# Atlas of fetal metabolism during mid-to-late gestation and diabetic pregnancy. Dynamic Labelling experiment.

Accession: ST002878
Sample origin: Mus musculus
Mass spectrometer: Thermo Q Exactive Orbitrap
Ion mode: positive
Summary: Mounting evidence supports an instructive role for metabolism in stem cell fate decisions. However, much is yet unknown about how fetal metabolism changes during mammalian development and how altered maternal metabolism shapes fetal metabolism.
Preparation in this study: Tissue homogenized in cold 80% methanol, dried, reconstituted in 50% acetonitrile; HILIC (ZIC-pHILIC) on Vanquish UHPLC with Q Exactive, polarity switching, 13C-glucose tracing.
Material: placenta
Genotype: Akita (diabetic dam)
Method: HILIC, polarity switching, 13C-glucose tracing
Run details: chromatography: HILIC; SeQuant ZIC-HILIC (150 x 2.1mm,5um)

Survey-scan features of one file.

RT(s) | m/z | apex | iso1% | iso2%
635 | 154.9688 | 2.3e4 | - | -
635 | 212.1049 | 2.2e4 | - | -
635 | 306.0742 | 1.6e4 | - | -
635 | 315.0786 | 1.3e4 | - | -
635 | 328.0561 | 1.2e4 | - | -
635 | 274.9530 | 1.1e4 | - | -
635 | 320.9533 | 8.8e3 | - | -
635 | 161.1362 | 6.0e3 | - | -
635 | 141.1019 | 3.9e3 | - | -
635 | 376.2577 | 3.7e3 | - | -
635 | 136.1047 | 3.4e3 | - | -
635 | 130.0649 | 3.3e3 | - | -
635 | 176.0914 | 3.3e3 | - | -
639 | 483.9898 | 5.4e4 | 10 | -
639 | 205.1543 | 2.9e4 | - | -
639 | 280.9611 | 2.8e4 | - | -
639 | 230.9895 | 2.3e4 | - | -
639 | 252.9711 | 1.8e4 | - | -
639 | 147.1125 | 1.6e4 | - | -
639 | 505.9717 | 1.5e4 | - | -
639 | 243.0256 | 8.1e3 | - | -
639 | 356.9554 | 6.8e3 | - | -
639 | 129.1021 | 5.4e3 | - | -
639 | 831.1077 | 5.2e3 | - | -
639 | 173.1029 | 4.6e3 | - | -
639 | 262.1234 | 4.6e3 | - | -
639 | 404.2486 | 3.3e3 | - | -
639 | 154.1223 | 2.8e3 | - | -
642 | 112.1082 | 1.4e4 | - | -
642 | 127.0388 | 6.4e3 | - | -
642 | 225.0151 | 4.5e3 | - | -
642 | 87.0444 | 3.5e3 | - | -
642 | 81.0451 | 3.5e3 | - | -
642 | 151.0863 | 3.0e3 | - | -
642 | 299.2569 | 2.7e3 | - | -
645 | 109.0762 | 6.0e4 | 8 | -
645 | 341.0020 | 3.6e4 | - | -
645 | 328.0739 | 2.1e4 | - | -
645 | 189.1228 | 3.3e3 | - | -
649 | 362.9838 | 3.6e4 | - | -
649 | 384.9656 | 2.4e4 | - | -
649 | 329.0119 | 2.2e4 | - | -
649 | 326.0016 | 2.1e4 | - | -
649 | 406.9475 | 1.5e4 | - | -
649 | 742.1986 | 1.4e4 | - | -
649 | 369.0039 | 6.5e3 | - | -
649 | 365.9938 | 5.3e3 | - | -
649 | 121.0647 | 4.8e3 | - | -
652 | 266.9656 | 3.4e4 | - | -
652 | 186.1597 | 1.1e4 | - | -
652 | 288.9474 | 9.9e3 | - | -
652 | 168.9893 | 8.4e3 | - | -
652 | 310.9291 | 7.8e3 | - | -
652 | 332.9109 | 5.0e3 | - | -
652 | 617.1039 | 4.7e3 | - | -
655 | 292.8751 | 3.0e3 | - | -
655 | 118.0818 | 3.0e3 | - | -
655 | 112.1194 | 3.0e3 | - | -
655 | 253.1789 | 2.9e3 | - | -
659 | 161.1281 | 8.0e3 | - | -
659 | 163.0386 | 3.1e3 | - | -
662 | 139.0862 | 2.5e3 | - | -
666 | 204.1469 | 9.1e3 | - | -
666 | 158.1284 | 8.2e3 | - | -
669 | 234.9170 | 3.7e4 | - | -
669 | 274.9092 | 2.4e4 | - | -
669 | 207.9716 | 4.3e3 | - | -
669 | 262.1427 | 3.0e3 | - | -
669 | 187.0962 | 2.6e3 | - | -
673 | 266.9136 | 1.0e4 | - | -
673 | 250.0372 | 6.7e3 | - | -
673 | 218.1492 | 6.1e3 | - | -
673 | 224.1273 | 2.7e3 | - | -
676 | 301.1512 | 2.5e4 | - | -
676 | 279.6851 | 1.6e4 | 42 | -
676 | 112.1081 | 1.4e4 | - | -
676 | 366.8726 | 7.3e3 | - | -
676 | 140.0370 | 7.0e3 | - | -
676 | 115.1230 | 6.1e3 | - | -
676 | 380.8725 | 4.4e3 | - | -
676 | 444.2681 | 3.8e3 | - | -
676 | 224.8806 | 3.4e3 | - | -
676 | 444.8475 | 3.4e3 | - | -
676 | 174.1120 | 3.1e3 | - | -
676 | 225.1840 | 2.7e3 | - | -
676 | 89.1076 | 2.4e3 | - | -
680 | 405.0078 | 2.4e4 | - | -
680 | 116.1069 | 1.5e4 | - | -
680 | 213.1201 | 9.8e3 | - | -
680 | 603.0211 | 9.1e3 | - | -
680 | 163.1073 | 4.5e3 | - | -
683 | 545.9778 | 3.1e4 | - | -
683 | 567.9596 | 1.9e4 | - | -
683 | 589.9417 | 9.8e3 | - | -
683 | 70.0657 | 9.4e3 | - | -
683 | 177.0605 | 8.3e3 | - | -
683 | 122.0267 | 7.4e3 | - | -
683 | 790.8798 | 5.2e3 | - | -
683 | 831.1086 | 5.2e3 | - | -
683 | 108.0445 | 3.5e3 | - | -
683 | 223.1685 | 2.8e3 | - | -
687 | 155.0786 | 9.4e3 | - | -
687 | 537.6586 | 4.5e3 | - | -
687 | 356.8543 | 3.7e3 | - | -
687 | 143.0699 | 2.9e3 | - | -
687 | 249.1841 | 2.8e3 | - | -
687 | 424.8566 | 2.6e3 | - | -
690 | 341.0020 | 1.8e4 | - | -
690 | 714.6402 | 1.1e4 | - | -
690 | 239.1130 | 9.4e3 | - | -
690 | 145.1332 | 7.6e3 | - | -
690 | 714.8901 | 5.5e3 | - | -
690 | 264.8883 | 3.6e3 | - | -
690 | 391.9589 | 3.5e3 | - | -
690 | 202.8853 | 3.2e3 | - | -
690 | 357.9878 | 3.0e3 | - | -
690 | 130.9575 | 2.6e3 | - | -
690 | 152.1066 | 2.4e3 | - | -
693 | 144.9271 | 5.6e4 | - | -
693 | 779.6064 | 6.2e3 | - | -
693 | 779.4249 | 6.1e3 | - | -
693 | 113.0961 | 3.0e3 | - | -
693 | 306.9057 | 2.8e3 | - | -
697 | 340.8808 | 1.1e4 | - | -
697 | 426.8388 | 4.8e3 | - | -
697 | 346.8798 | 4.6e3 | - | -
697 | 300.9273 | 4.6e3 | - | -
700 | 350.2269 | 8.0e3 | - | -
700 | 779.6978 | 5.3e3 | - | -
700 | 165.0906 | 4.0e3 | - | -
700 | 136.1118 | 3.8e3 | - | -
700 | 243.9356 | 3.6e3 | - | -
700 | 362.0216 | 3.4e3 | - | -
700 | 125.0820 | 3.2e3 | - | -
700 | 126.0660 | 2.9e3 | - | -
704 | 175.1437 | 2.2e4 | - | -
704 | 404.8571 | 8.1e3 | - | -
704 | 779.5156 | 7.8e3 | - | -
704 | 714.4719 | 6.5e3 | 126 | -
704 | 290.8830 | 6.4e3 | - | -
704 | 184.9194 | 5.0e3 | - | -
704 | 659.7451 | 4.9e3 | - | -
704 | 381.8786 | 3.6e3 | - | -
704 | 137.0706 | 3.4e3 | - | -
704 | 166.0859 | 3.3e3 | - | -
707 | 130.0860 | 7.4e4 | 6 | -
707 | 714.7242 | 1.4e4 | - | -
707 | 144.1379 | 1.4e4 | - | -
707 | 190.1565 | 1.1e4 | - | -
707 | 184.8884 | 6.4e3 | - | -
707 | 146.9252 | 5.3e3 | - | -
707 | 233.1486 | 4.6e3 | - | -
707 | 265.9174 | 3.5e3 | - | -
707 | 141.1019 | 3.1e3 | - | -
707 | 110.1046 | 3.1e3 | - | -
707 | 118.0819 | 2.6e3 | - | -
707 | 354.2088 | 2.6e3 | - | -
707 | 244.1899 | 2.5e3 | - | -
710 | 714.5573 | 1.2e4 | - | -
710 | 857.3643 | 5.7e3 | - | -
710 | 714.3880 | 3.9e3 | - | -
710 | 153.1019 | 2.7e3 | - | -
714 | 88.1124 | 2.8e4 | - | -
714 | 779.3322 | 3.9e3 | - | -
714 | 415.2094 | 2.8e3 | - | -
717 | 857.4670 | 3.6e3 | - | -
717 | 151.0862 | 3.0e3 | - | -
721 | 344.8908 | 7.6e3 | - | -
724 | 85.0651 | 2.9e3 | - | -
724 | 294.2051 | 2.7e3 | - | -
724 | 219.9822 | 2.5e3 | - | -
727 | 153.0655 | 3.7e3 | - | -
730 | 487.2114 | 3.6e4 | 24 | -
730 | 369.1230 | 9.7e3 | - | -
730 | 72.0813 | 9.1e3 | - | -
730 | 509.1934 | 8.9e3 | - | -
730 | 240.9175 | 3.9e3 | - | -
730 | 163.1074 | 3.6e3 | - | -
730 | 253.1788 | 3.2e3 | - | -
730 | 80.9483 | 2.8e3 | - | -
730 | 171.1200 | 2.7e3 | - | -
730 | 121.0283 | 2.6e3 | - | -
734 | 347.1411 | 3.1e4 | - | -
734 | 161.1202 | 7.3e3 | - | -
734 | 391.1050 | 5.0e3 | - | -
734 | 364.8644 | 4.4e3 | - | -
734 | 338.8684 | 3.0e3 | - | -
734 | 319.1600 | 2.9e3 | - | -
737 | 183.1098 | 1.7e4 | - | -
737 | 205.0918 | 1.5e4 | - | -
737 | 143.1176 | 9.7e3 | - | -
737 | 101.0792 | 3.5e3 | - | -
737 | 212.1272 | 3.0e3 | - | -
737 | 198.1232 | 2.8e3 | - | -
741 | 98.0966 | 2.1e4 | - | -
741 | 372.2148 | 1.9e4 | - | -
741 | 116.1069 | 1.4e4 | - | -
741 | 112.1081 | 1.2e4 | - | -
741 | 161.1213 | 9.7e3 | - | -
741 | 162.1252 | 8.7e3 | - | -
741 | 140.9587 | 8.0e3 | - | -
741 | 245.0839 | 5.7e3 | - | -
741 | 138.0659 | 4.3e3 | - | -
741 | 292.8750 | 4.2e3 | - | -
741 | 241.2154 | 3.2e3 | - | -
741 | 383.8748 | 3.0e3 | - | -
741 | 390.8754 | 2.7e3 | - | -
744 | 212.1638 | 4.0e3 | - | -
744 | 151.0862 | 3.0e3 | - | -
747 | 252.0242 | 8.0e3 | - | -
747 | 316.1870 | 6.4e3 | - | -
747 | 406.2012 | 6.1e3 | - | -
747 | 105.0700 | 3.3e3 | - | -
747 | 223.1683 | 3.0e3 | - | -
747 | 206.0664 | 2.6e3 | - | -
751 | 117.1022 | 2.8e4 | - | -
751 | 354.0343 | 3.2e3 | - | -
754 | 664.7827 | 2.9e4 | 79 | -
754 | 103.0867 | 6.7e3 | - | -
754 | 273.9591 | 3.2e3 | - | -
754 | 357.9879 | 3.1e3 | - | -
754 | 154.1222 | 2.7e3 | - | -
757 | 366.0393 | 4.9e4 | - | -
757 | 304.0651 | 4.8e4 | - | -
757 | 388.0210 | 2.7e4 | - | -
757 | 202.0679 | 5.3e3 | - | -
757 | 96.0639 | 4.0e3 | - | -
757 | 317.9958 | 3.3e3 | - | -
757 | 280.9825 | 3.2e3 | - | -
757 | 128.0816 | 2.9e3 | - | -
761 | 206.1514 | 4.4e4 | 20 | -
761 | 405.1980 | 2.7e4 | - | -
761 | 375.9014 | 3.9e3 | - | -
761 | 322.8656 | 3.9e3 | - | -
761 | 98.0715 | 3.7e3 | - | -
761 | 234.0888 | 3.6e3 | - | -
761 | 460.8214 | 3.5e3 | - | -
761 | 136.0866 | 3.4e3 | - | -
761 | 219.9823 | 3.3e3 | - | -
761 | 155.0811 | 2.7e3 | - | -
764 | 168.9456 | 2.2e4 | - | -
764 | 300.8839 | 7.0e3 | - | -
764 | 296.0504 | 6.6e3 | - | -
764 | 202.9330 | 6.2e3 | - | -
764 | 335.1563 | 6.1e3 | - | -
764 | 360.8628 | 4.7e3 | - | -
764 | 166.0859 | 3.9e3 | - | -
764 | 400.8550 | 3.4e3 | - | -
764 | 371.0222 | 2.5e3 | - | -
768 | 274.9930 | 4.3e3 | - | -
768 | 162.0757 | 2.9e3 | - | -
771 | 388.2523 | 4.8e3 | - | -
771 | 393.2842 | 3.5e3 | - | -
771 | 87.0444 | 3.4e3 | - | -
771 | 186.0868 | 3.3e3 | - | -
771 | 99.0806 | 3.0e3 | - | -
774 | 403.0036 | 1.3e4 | - | -
774 | 212.0806 | 1.1e4 | - | -
774 | 252.0483 | 9.9e3 | - | -
774 | 130.0799 | 9.1e3 | - | -
774 | 251.0535 | 9.0e3 | - | -
774 | 472.9847 | 6.0e3 | - | -
774 | 140.1067 | 5.4e3 | - | -
774 | 353.0059 | 4.9e3 | - | -
774 | 369.0217 | 4.1e3 | - | -
774 | 606.9262 | 4.1e3 | - | -
774 | 370.2320 | 4.0e3 | - | -
774 | 126.0660 | 3.7e3 | - | -
774 | 187.1073 | 3.6e3 | - | -
774 | 152.1066 | 3.5e3 | - | -
774 | 133.0857 | 3.3e3 | - | -
777 | 231.0685 | 8.7e4 | - | -
777 | 184.0898 | 4.8e4 | - | -
777 | 527.2497 | 3.3e4 | - | -
777 | 112.0758 | 2.9e4 | - | -
777 | 297.0398 | 2.8e4 | - | -
777 | 191.1021 | 2.7e4 | - | -
777 | 185.0682 | 2.7e4 | - | -
777 | 101.1075 | 2.4e4 | - | -
777 | 337.0321 | 2.2e4 | - | -
777 | 465.1267 | 2.0e4 | - | -
777 | 385.0268 | 1.5e4 | - | -
777 | 212.1083 | 1.3e4 | - | -
777 | 247.0423 | 8.8e3 | - | -
777 | 423.1812 | 8.8e3 | - | -
777 | 111.0918 | 8.5e3 | - | -
777 | 152.0679 | 7.0e3 | - | -
777 | 273.0674 | 6.8e3 | - | -
777 | 333.0162 | 6.6e3 | - | -
777 | 202.6465 | 6.4e3 | - | -
777 | 481.0141 | 6.1e3 | - | -
777 | 212.1272 | 4.8e3 | - | -
777 | 145.0968 | 3.8e3 | - | -
777 | 183.1376 | 3.8e3 | - | -
777 | 590.9522 | 3.5e3 | - | -
777 | 236.0803 | 3.0e3 | - | -
780 | 359.1627 | 7.4e4 | 15 | -
780 | 148.1095 | 3.7e4 | - | -
780 | 147.1185 | 3.5e4 | - | -
780 | 399.1551 | 3.4e4 | - | -
780 | 147.1075 | 3.1e4 | - | -
780 | 207.0500 | 2.5e4 | - | -
780 | 130.0911 | 2.3e4 | - | -
780 | 236.0720 | 2.2e4 | - | -
780 | 214.6463 | 2.1e4 | - | -
780 | 402.1630 | 1.9e4 | - | -
780 | 363.0453 | 1.3e4 | - | -
780 | 147.1202 | 1.2e4 | - | -
780 | 131.0832 | 1.2e4 | - | -
780 | 502.9969 | 1.1e4 | - | -
780 | 311.0342 | 9.6e3 | - | -
780 | 113.0903 | 9.0e3 | - | -
780 | 505.1182 | 6.8e3 | - | -
780 | 225.0895 | 6.1e3 | - | -
780 | 94.0654 | 5.8e3 | - | -
780 | 85.0651 | 5.7e3 | - | -
780 | 571.0895 | 5.6e3 | - | -
780 | 285.0682 | 5.5e3 | - | -
780 | 189.0810 | 5.4e3 | - | -
780 | 424.1443 | 5.4e3 | - | -
780 | 207.0915 | 5.2e3 | - | -
780 | 307.0500 | 5.0e3 | - | -
780 | 170.0917 | 4.2e3 | - | -
780 | 172.1691 | 3.6e3 | - | -
780 | 123.0915 | 3.3e3 | - | -
780 | 508.9681 | 3.2e3 | - | -
780 | 136.1046 | 3.1e3 | - | -
780 | 415.2094 | 3.1e3 | - | -
780 | 125.0820 | 2.8e3 | - | -
784 | 445.1629 | 7.4e3 | - | -
784 | 99.0919 | 5.4e3 | - | -
784 | 620.9650 | 5.3e3 | - | -
787 | 128.0704 | 2.7e4 | - | -
787 | 144.0426 | 4.7e3 | - | -
787 | 442.9955 | 4.5e3 | - | -
787 | 80.0250 | 3.3e3 | - | -
787 | 241.2155 | 3.3e3 | - | -
790 | 203.1498 | 9.5e3 | - | -
790 | 204.1338 | 3.7e3 | - | -
794 | 209.1532 | 3.2e3 | - | -
797 | 369.2481 | 1.3e4 | - | -
800 | 185.1280 | 1.2e4 | - | -
800 | 129.9567 | 4.1e3 | - | -
800 | 87.0444 | 3.2e3 | - | -
800 | 246.9208 | 3.0e3 | - | -
800 | 153.1018 | 2.9e3 | - | -
804 | 357.2481 | 4.6e4 | 17 | -
804 | 174.1234 | 8.4e3 | - | -
807 | 175.1089 | 5.0e4 | - | -
807 | 179.1279 | 4.0e4 | 20 | -
807 | 226.9037 | 7.4e3 | - | -
807 | 290.8830 | 6.2e3 | - | -
807 | 243.1571 | 6.1e3 | - | -
807 | 156.1380 | 5.7e3 | - | -
807 | 400.8551 | 3.8e3 | - | -
807 | 542.8134 | 3.2e3 | - | -
807 | 152.0703 | 3.1e3 | - | -
810 | 175.1122 | 7.6e4 | - | -
810 | 120.0235 | 4.3e4 | - | -
810 | 304.8983 | 1.9e4 | - | -
810 | 175.1053 | 1.7e4 | - | -
810 | 70.0642 | 7.5e3 | - | -
810 | 260.1706 | 6.7e3 | - | -
810 | 154.0439 | 5.6e3 | - | -
810 | 184.9192 | 5.5e3 | - | -
810 | 98.0714 | 3.8e3 | - | -
813 | 112.0870 | 8.7e4 | - | -
813 | 197.1004 | 8.4e4 | - | -
813 | 386.2053 | 5.1e4 | 19 | -
813 | 104.1025 | 4.7e4 | - | -
813 | 157.1080 | 4.1e4 | - | -
813 | 70.0649 | 2.3e4 | - | -
813 | 114.1025 | 2.1e4 | - | -
813 | 219.1081 | 1.9e4 | - | -
813 | 253.0955 | 1.2e4 | - | -
813 | 241.0638 | 9.1e3 | - | -
813 | 250.8909 | 8.5e3 | - | -
813 | 180.0735 | 7.5e3 | - | -
813 | 235.1687 | 5.5e3 | - | -
813 | 74.0234 | 5.4e3 | - | -
813 | 194.0795 | 5.3e3 | - | -
813 | 344.2264 | 5.1e3 | - | -
813 | 146.9252 | 5.1e3 | - | -
813 | 87.0786 | 4.6e3 | - | -
813 | 153.0654 | 4.6e3 | - | -
813 | 113.1182 | 4.5e3 | - | -
813 | 300.8965 | 4.2e3 | - | -
813 | 150.0910 | 4.2e3 | - | -
813 | 124.0868 | 4.0e3 | - | -
813 | 299.2570 | 3.9e3 | - | -
813 | 85.0764 | 3.8e3 | - | -
813 | 383.8749 | 3.6e3 | - | -
817 | 175.1249 | 7.0e4 | - | -
817 | 219.0820 | 4.9e4 | - | -
817 | 204.1223 | 3.6e4 | - | -
817 | 179.0895 | 1.8e4 | - | -
817 | 213.0742 | 6.1e3 | - | -
817 | 303.9019 | 5.6e3 | - | -
817 | 131.1288 | 5.5e3 | - | -
817 | 123.9642 | 4.6e3 | - | -
